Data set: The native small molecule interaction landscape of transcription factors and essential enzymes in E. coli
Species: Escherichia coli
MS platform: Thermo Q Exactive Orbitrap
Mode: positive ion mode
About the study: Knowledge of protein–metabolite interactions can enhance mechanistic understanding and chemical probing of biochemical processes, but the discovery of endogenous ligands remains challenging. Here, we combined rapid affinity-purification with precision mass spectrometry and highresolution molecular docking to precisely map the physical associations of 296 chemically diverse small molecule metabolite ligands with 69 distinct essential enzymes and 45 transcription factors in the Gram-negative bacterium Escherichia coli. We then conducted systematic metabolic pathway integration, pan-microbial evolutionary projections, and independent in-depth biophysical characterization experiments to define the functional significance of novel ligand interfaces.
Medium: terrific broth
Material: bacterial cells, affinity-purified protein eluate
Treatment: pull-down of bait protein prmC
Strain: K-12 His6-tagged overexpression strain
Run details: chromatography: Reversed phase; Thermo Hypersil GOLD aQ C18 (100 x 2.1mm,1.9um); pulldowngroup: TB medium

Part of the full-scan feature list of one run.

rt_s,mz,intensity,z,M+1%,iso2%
452,504.307,4.5e5,-,-,-
452,567.414,1.2e5,-,-,-
454,497.433,2.7e6,1,32,-
454,513.428,7.6e5,-,-,-
454,371.326,4.6e5,-,-,-
454,472.446,2.2e5,-,-,-
454,548.433,1.9e5,-,-,-
455,516.331,6.8e6,1,33,6
455,532.326,1.5e6,-,-,-
455,554.307,8.0e5,-,-,-
455,488.441,4.6e5,-,-,-
455,203.242,9.7e4,-,-,-
456,437.192,6.1e5,-,-,-
457,689.533,9.8e5,-,-,-
457,258.216,1.3e5,-,-,-
458,733.558,6.0e5,-,-,-
458,777.585,4.0e5,1,45,-
460,821.610,2.3e5,-,-,-
461,543.454,1.2e7,1,33,-
461,559.449,3.5e6,1,36,4
461,575.444,2.6e6,1,34,-
461,597.425,2.9e5,-,-,-
461,366.149,9.8e4,-,-,-
462,511.449,2.6e5,-,-,-
462,877.775,1.3e5,-,-,-
462,877.815,1.1e5,-,-,-
464,541.459,3.6e6,1,31,-
464,557.454,9.4e5,-,-,-
464,118.156,8.0e5,-,-,-
464,573.449,7.7e5,-,-,-
464,258.222,7.3e5,-,-,-
464,235.332,4.6e5,-,-,-
464,315.230,1.0e5,-,-,-
464,120.132,1.0e5,-,-,-
466,118.088,7.7e5,-,-,-
466,293.242,1.3e5,-,-,-
467,279.263,3.8e5,-,-,-
467,141.102,1.4e5,-,-,-
468,255.219,1.5e5,-,-,-
469,242.283,9.6e6,1,16,2
469,677.536,1.1e6,1,42,-
469,709.526,6.7e5,-,-,-
469,693.531,6.4e5,-,-,-
469,235.335,4.4e5,-,-,-
469,557.471,2.0e5,-,-,-
470,585.485,2.7e6,1,28,-
470,617.475,8.3e5,-,-,-
470,601.480,7.6e5,-,-,-
470,238.245,2.7e5,-,-,-
471,249.253,1.0e5,-,-,-
473,629.511,1.6e6,-,-,-
473,525.464,9.9e5,1,29,-
473,118.089,9.3e5,-,-,-
473,661.501,6.2e5,-,-,-
473,645.507,4.5e5,-,-,-
473,283.173,2.4e5,-,-,-
473,319.190,2.3e5,-,-,-
473,146.153,2.2e5,-,-,-
474,257.219,4.8e6,-,-,-
474,121.130,1.2e5,-,-,-
474,518.406,1.2e5,-,-,-
475,118.156,9.8e5,-,-,-
475,689.532,2.3e5,-,-,-
475,292.180,1.4e5,-,-,-
476,118.087,6.7e5,-,-,-
476,292.273,2.3e5,-,-,-
476,118.091,1.8e5,-,-,-
476,118.225,1.3e5,-,-,-
482,569.491,2.8e5,-,-,-
485,235.336,3.2e5,-,-,-
486,516.472,3.8e5,-,-,-
486,155.154,1.5e5,-,-,-
487,642.398,4.2e5,-,-,-
487,516.315,2.4e5,-,-,-
487,518.310,9.8e4,-,-,-
491,105.138,1.1e5,-,-,-
493,118.156,9.3e5,-,-,-
493,534.400,2.8e5,-,-,-
495,612.503,4.7e5,-,-,-
495,118.225,1.3e5,-,-,-
497,186.221,1.5e5,-,-,-
498,500.370,1.0e6,-,-,-
498,792.581,5.7e5,-,-,-
498,836.607,3.3e5,-,-,-
498,808.576,3.1e5,-,-,-
498,292.180,1.6e5,-,-,-
499,242.284,5.1e7,1,16,1
499,704.529,1.0e6,1,52,-
499,660.503,9.5e5,1,53,-
499,748.554,7.2e5,1,33,-
499,676.498,6.1e5,-,-,-
499,720.524,5.8e5,-,-,-
499,616.477,3.8e5,-,-,-
499,142.158,3.2e5,-,-,-
499,503.400,3.0e5,-,-,-
499,632.471,2.8e5,-,-,-
499,297.216,1.9e5,-,-,-
499,333.204,1.8e5,-,-,-
499,518.406,1.5e5,-,-,-
499,488.397,1.2e5,-,-,-
500,588.446,2.0e5,-,-,-
500,625.553,1.8e5,-,-,-
502,548.289,1.7e6,-,-,-
502,1397.939,6.3e5,1,70,-
502,1441.963,4.2e5,1,55,-
502,1413.915,3.6e5,-,-,-
502,1485.991,2.2e5,-,-,-
504,1088.735,8.5e6,1,55,18
504,1132.761,6.2e6,1,56,-
504,868.604,4.8e6,1,53,15
504,1176.787,4.5e6,1,52,-
504,1104.729,4.5e6,1,67,26
504,1148.755,3.2e6,1,71,28
504,1220.813,3.0e6,1,67,-
504,1192.781,2.8e6,1,61,23
504,1264.840,2.3e6,-,-,-
504,884.598,2.0e6,1,54,-
504,1236.807,1.8e6,1,60,28
504,824.578,1.7e6,1,60,-
504,1308.865,1.5e6,-,-,-
504,1265.864,1.5e6,1,73,-
504,1280.833,1.4e6,1,69,27
504,1309.889,1.1e6,1,80,38
504,1353.916,8.7e5,1,61,32
504,840.573,8.2e5,-,-,-
504,1352.892,8.0e5,-,-,-
504,1324.860,7.7e5,1,78,35
504,1368.887,4.8e5,1,86,-
504,1396.917,3.7e5,-,-,-
504,1074.773,1.6e5,-,-,-
505,1000.682,1.1e7,1,61,19
505,956.656,1.1e7,1,62,21
505,1044.708,9.8e6,1,60,20
505,912.630,8.8e6,1,52,21
505,1016.677,5.1e6,1,60,26
505,1060.703,5.0e6,1,53,22
505,972.650,4.5e6,1,62,19
505,928.624,3.7e6,1,55,-
505,1222.846,1.2e6,1,39,-
505,1179.828,6.1e5,-,-,-
506,118.157,1.1e6,-,-,-
506,1134.795,9.8e5,1,50,-
507,850.623,2.8e6,1,46,-
507,970.672,1.4e6,1,51,-
507,1102.751,1.4e6,-,-,-
507,1014.698,1.3e6,1,43,-
507,894.649,1.3e6,1,59,-
507,1058.724,1.2e6,-,-,-
507,1146.776,9.3e5,-,-,-
507,1162.771,9.1e5,1,40,-
507,926.646,8.6e5,1,74,-
507,1030.693,8.2e5,1,62,-
507,942.641,7.0e5,1,37,-
507,1190.803,5.7e5,-,-,-
507,1206.796,5.5e5,1,82,-
507,910.644,5.3e5,-,-,-
507,1250.823,3.4e5,-,-,-
507,954.671,2.7e5,-,-,-
508,866.618,1.3e6,1,50,-
508,1118.744,8.4e5,1,61,-
508,1279.886,5.4e5,-,-,-
508,882.619,4.5e5,1,70,-
508,1192.837,4.2e5,-,-,-
508,898.614,2.6e5,-,-,-
508,118.225,2.0e5,-,-,-
509,762.571,8.5e6,1,46,16
509,778.565,4.9e6,1,47,17
509,806.597,4.6e6,1,49,15
509,822.591,2.6e6,1,53,-
509,118.087,1.0e6,-,-,-
509,986.667,8.5e5,1,49,-
509,1074.719,7.8e5,1,68,-
509,727.458,3.7e5,-,-,-
511,718.544,1.2e7,1,44,13
511,734.539,7.3e6,1,47,11
511,704.529,1.1e6,-,-,-
511,660.502,9.7e5,1,32,-
511,683.432,7.5e5,1,37,-
511,655.380,6.4e5,-,-,-
511,748.555,5.7e5,-,-,-
511,640.410,3.5e5,-,-,-
512,674.518,1.1e7,1,46,9
512,690.513,7.0e6,1,42,11
512,118.093,2.6e5,-,-,-
512,450.320,2.3e5,-,-,-
513,630.492,9.4e6,1,38,10
513,646.487,6.5e6,1,32,7
513,616.477,1.2e6,1,34,-
513,235.144,1.0e6,-,-,-
513,223.254,8.7e5,-,-,-
513,551.354,7.8e5,-,-,-
513,595.380,7.4e5,1,41,-
513,298.346,5.8e5,-,-,-
514,602.461,3.5e6,1,29,-
514,586.466,3.4e6,1,38,-
514,558.435,1.6e6,-,-,-
514,572.450,7.8e5,-,-,-
514,199.216,1.5e5,-,-,-
515,523.302,5.0e5,-,-,-
515,528.424,4.7e5,-,-,-
